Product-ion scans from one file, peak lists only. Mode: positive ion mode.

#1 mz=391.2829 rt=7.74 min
BEGIN PEAKS
[375.198:40]
[374.244:43]
[372.009:48]
[347.861:31]
[347.099:51]
[280.062:260]
[278.937:292]
[261.762:146]
[260.873:122]
[167.957:79]
[166.828:206]
[150.044:461]
[149.024:999]
[113.901:31]
END PEAKS

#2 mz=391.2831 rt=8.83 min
BEGIN PEAKS
[386.856:83]
[374.755:30]
[374.024:41]
[365.192:46]
[354.327:59]
[346.914:30]
[326.260:49]
[280.056:291]
[279.081:243]
[260.761:33]
[167.983:41]
[166.974:178]
[150.011:373]
[149.024:999]
END PEAKS

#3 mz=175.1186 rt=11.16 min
BEGIN PEAKS
[158.082:999]
[157.010:781]
[139.957:32]
[130.050:368]
[115.876:446]
[113.905:35]
[111.982:46]
[69.890:38]
[59.900:298]
END PEAKS

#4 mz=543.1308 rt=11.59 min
BEGIN PEAKS
[381.129:999]
END PEAKS

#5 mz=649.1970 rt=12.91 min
BEGIN PEAKS
[613.201:999]
[478.071:260]
[342.865:80]
[324.876:65]
[307.111:117]
END PEAKS

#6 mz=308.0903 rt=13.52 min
BEGIN PEAKS
[290.137:51]
[233.004:158]
[179.038:999]
[161.948:252]
END PEAKS

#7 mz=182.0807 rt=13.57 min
BEGIN PEAKS
[164.951:999]
[135.982:226]
END PEAKS

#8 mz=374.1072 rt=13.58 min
BEGIN PEAKS
[356.255:93]
[355.167:74]
[338.116:39]
[337.219:53]
[259.166:137]
[258.076:614]
[244.248:81]
[241.223:107]
[240.097:420]
[182.067:254]
[130.057:100]
[129.004:999]
[116.011:52]
END PEAKS

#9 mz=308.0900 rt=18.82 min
BEGIN PEAKS
[298.792:117]
[290.097:62]
[275.909:85]
[269.851:47]
[242.767:55]
[233.095:164]
[178.942:999]
[161.959:194]
[145.072:57]
[144.014:96]
[142.977:93]
[129.955:97]
END PEAKS

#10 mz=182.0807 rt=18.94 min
BEGIN PEAKS
[165.037:999]
[135.948:230]
END PEAKS

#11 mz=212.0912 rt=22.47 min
BEGIN PEAKS
[194.985:999]
[166.030:55]
END PEAKS

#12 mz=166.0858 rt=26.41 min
BEGIN PEAKS
[149.002:63]
[119.923:999]
END PEAKS

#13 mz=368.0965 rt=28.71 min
BEGIN PEAKS
[206.008:999]
END PEAKS

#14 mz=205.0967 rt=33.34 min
BEGIN PEAKS
[188.026:999]
END PEAKS

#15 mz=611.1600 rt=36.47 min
BEGIN PEAKS
[449.063:999]
[287.110:212]
END PEAKS

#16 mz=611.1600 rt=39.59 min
BEGIN PEAKS
[602.024:38]
[593.304:131]
[592.246:532]
[575.397:105]
[574.290:292]
[506.216:190]
[505.180:999]
[488.237:90]
[487.147:469]
[478.287:39]
[477.221:138]
[459.106:66]
[449.046:262]
[366.166:31]
[359.158:51]
[358.083:467]
[340.088:96]
[312.134:48]
[303.131:60]
[253.184:89]
[245.028:88]
[227.077:31]
END PEAKS

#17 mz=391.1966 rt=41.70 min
BEGIN PEAKS
[373.154:879]
[356.295:73]
[260.043:999]
[243.025:397]
[232.145:60]
[148.986:68]
END PEAKS

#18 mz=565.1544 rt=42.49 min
BEGIN PEAKS
[433.051:999]
[419.094:63]
[287.148:80]
END PEAKS

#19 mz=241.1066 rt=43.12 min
BEGIN PEAKS
[222.991:999]
END PEAKS

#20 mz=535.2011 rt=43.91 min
BEGIN PEAKS
[517.187:801]
[516.563:65]
[499.182:999]
[481.211:81]
[463.109:67]
[451.107:57]
[421.072:51]
[415.073:66]
[397.266:102]
END PEAKS

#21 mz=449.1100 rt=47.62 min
BEGIN PEAKS
[287.083:999]
END PEAKS

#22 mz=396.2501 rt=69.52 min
BEGIN PEAKS
[378.283:41]
[298.256:999]
[280.320:82]
[184.056:54]
END PEAKS

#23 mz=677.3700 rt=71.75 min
BEGIN PEAKS
[659.213:832]
[649.321:664]
[633.453:79]
[632.753:41]
[631.120:50]
[614.149:405]
[564.310:208]
[501.315:37]
[491.228:37]
[447.355:151]
[378.231:203]
[360.198:999]
[334.267:40]
[332.269:47]
[315.216:708]
[287.282:81]
END PEAKS

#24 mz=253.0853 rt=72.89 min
BEGIN PEAKS
[253.084:999]
[240.168:17]
[239.144:120]
[238.075:18]
[226.153:89]
[211.202:11]
[200.090:12]
[198.180:45]
[197.097:23]
[185.941:24]
[185.081:16]
[180.995:10]
[179.994:18]
[168.006:21]
[167.213:13]
[155.091:10]
[152.010:312]
[150.968:250]
[133.011:18]
[129.882:43]
[129.065:30]
END PEAKS

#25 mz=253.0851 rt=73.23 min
BEGIN PEAKS
[253.088:999]
[239.138:187]
[238.172:23]
[236.016:21]
[226.187:116]
[225.137:14]
[198.083:50]
[186.046:15]
[183.062:17]
[181.147:14]
[180.101:39]
[168.060:20]
[158.036:13]
[153.047:30]
[151.920:338]
[150.927:437]
[141.062:16]
[129.993:30]
[128.918:19]
END PEAKS

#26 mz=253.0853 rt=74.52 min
BEGIN PEAKS
[251.222:69]
[239.109:95]
[238.203:159]
[235.116:108]
[225.136:96]
[217.157:35]
[197.093:98]
[169.160:39]
[152.067:58]
[151.027:999]
[128.933:124]
END PEAKS

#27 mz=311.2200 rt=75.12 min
BEGIN PEAKS
[293.214:999]
[283.242:33]
[275.271:156]
[253.130:32]
[239.266:32]
END PEAKS

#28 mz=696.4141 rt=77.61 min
BEGIN PEAKS
[617.595:999]
[537.112:40]
[536.512:126]
[359.236:181]
END PEAKS

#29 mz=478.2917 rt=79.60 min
BEGIN PEAKS
[460.339:52]
[337.317:999]
END PEAKS

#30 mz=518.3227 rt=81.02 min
BEGIN PEAKS
[500.353:999]
[183.979:234]
END PEAKS

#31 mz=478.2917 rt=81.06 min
BEGIN PEAKS
[460.224:999]
[417.257:39]
[337.341:605]
END PEAKS

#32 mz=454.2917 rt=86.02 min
BEGIN PEAKS
[436.261:999]
[393.181:40]
[313.298:467]
END PEAKS

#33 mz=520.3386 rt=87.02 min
BEGIN PEAKS
[502.375:791]
[183.997:999]
END PEAKS

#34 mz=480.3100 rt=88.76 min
BEGIN PEAKS
[462.240:999]
[419.244:71]
[339.337:525]
END PEAKS

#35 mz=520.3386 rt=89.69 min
BEGIN PEAKS
[502.518:999]
[184.080:205]
END PEAKS

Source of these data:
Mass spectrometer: LTQ-FT
